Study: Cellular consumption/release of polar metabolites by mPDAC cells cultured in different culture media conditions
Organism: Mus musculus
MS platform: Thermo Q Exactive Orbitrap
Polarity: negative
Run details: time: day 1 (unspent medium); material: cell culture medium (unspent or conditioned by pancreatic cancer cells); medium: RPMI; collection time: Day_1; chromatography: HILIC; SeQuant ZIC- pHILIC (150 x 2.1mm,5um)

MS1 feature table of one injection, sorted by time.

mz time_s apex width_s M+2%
144.031 448 1.2e5 8 -
137.037 448 9.0e4 7 -
323.015 448 8.0e4 8 -
136.041 448 6.6e4 28 -
278.932 448 6.1e4 14 -
159.060 448 5.1e4 7 -
131.037 448 4.4e4 8 -
150.964 448 3.4e4 29 -
270.891 448 3.3e4 61 -
220.962 448 3.2e4 14 -
349.970 448 2.7e4 7 -
256.929 448 2.4e4 29 -
108.007 448 2.0e4 25 -
315.930 448 1.9e4 30 -
176.004 449 7.6e4 7 -
252.094 449 3.3e4 12 -
189.042 449 3.2e4 10 -
322.011 449 2.0e4 17 -
368.874 449 2.0e4 24 -
298.959 450 8.2e4 8 -
179.086 450 3.0e4 12 -
376.937 450 2.6e4 8 -
255.883 450 2.5e4 36 -
253.886 450 2.0e4 37 -
288.911 450 2.0e4 8 -
350.863 452 1.1e5 72 -
259.078 452 1.0e5 12 -
336.901 452 1.0e5 36 -
192.913 452 1.0e5 79 -
161.068 452 7.7e4 10 -
173.083 452 3.8e4 10 -
115.004 452 3.3e4 10 -
176.896 452 1.9e4 41 -
252.886 453 1.3e5 40 -
370.872 453 5.2e4 12 -
274.882 453 5.1e4 74 -
362.061 453 4.8e4 17 -
414.879 453 3.2e4 18 -
335.904 453 3.0e4 40 -
330.864 453 3.0e4 35 -
485.137 453 2.7e4 41 -
182.059 453 2.6e4 10 -
94.976 453 2.3e4 26 -
277.933 453 1.9e4 20 -
489.070 453 1.8e4 7 -
433.044 454 4.4e4 8 -
127.949 454 4.4e4 8 -
346.959 454 3.5e4 11 -
297.920 454 2.5e4 31 -
335.068 454 2.3e4 8 -
138.024 454 1.9e4 14 -
458.843 454 1.9e4 17 -
463.884 454 1.9e4 6 -
263.146 455 1.0e5 11 -
172.993 455 9.1e4 11 -
351.863 455 3.2e4 55 -
474.846 455 2.0e4 26 -
172.967 455 1.8e4 10 -
188.941 456 8.3e4 39 -
114.935 456 2.9e4 49 -
365.990 456 2.0e4 14 -
523.370 456 1.9e4 12 -
199.039 458 1.8e5 12 -
159.068 458 3.6e4 20 -
398.876 458 2.7e4 16 -
206.951 458 2.7e4 31 -
126.906 458 2.6e4 16 -
339.994 458 2.5e4 7 -
138.021 458 2.2e4 19 -
200.056 458 2.0e4 12 -
94.971 458 1.9e4 19 -
159.479 458 1.8e4 24 -
166.027 459 2.1e5 11 -
171.068 459 1.4e5 13 -
373.006 459 8.0e4 12 -
237.952 459 4.8e4 35 -
291.038 459 3.6e4 16 -
270.113 459 3.3e4 12 -
103.023 459 2.1e4 11 -
104.004 459 2.0e4 16 -
261.139 459 1.9e4 11 -
117.050 459 1.9e4 8 -
76.971 460 2.1e5 18 -
162.043 460 1.1e5 12 -
241.106 460 6.1e4 12 -
336.010 460 4.8e4 11 -
115.004 460 3.4e4 11 -
116.078 460 3.0e4 13 -
242.963 460 2.2e4 43 -
145.985 460 1.8e4 31 -
197.042 460 1.8e4 12 -
276.934 461 7.1e4 46 -
212.061 461 5.2e4 11 -
368.017 461 4.2e4 13 -
332.862 461 4.1e4 23 -
117.070 461 3.2e4 11 -
284.270 461 2.5e4 25 -
156.067 461 2.3e4 26 -
215.999 461 2.2e4 16 -
292.202 461 2.0e4 43 -
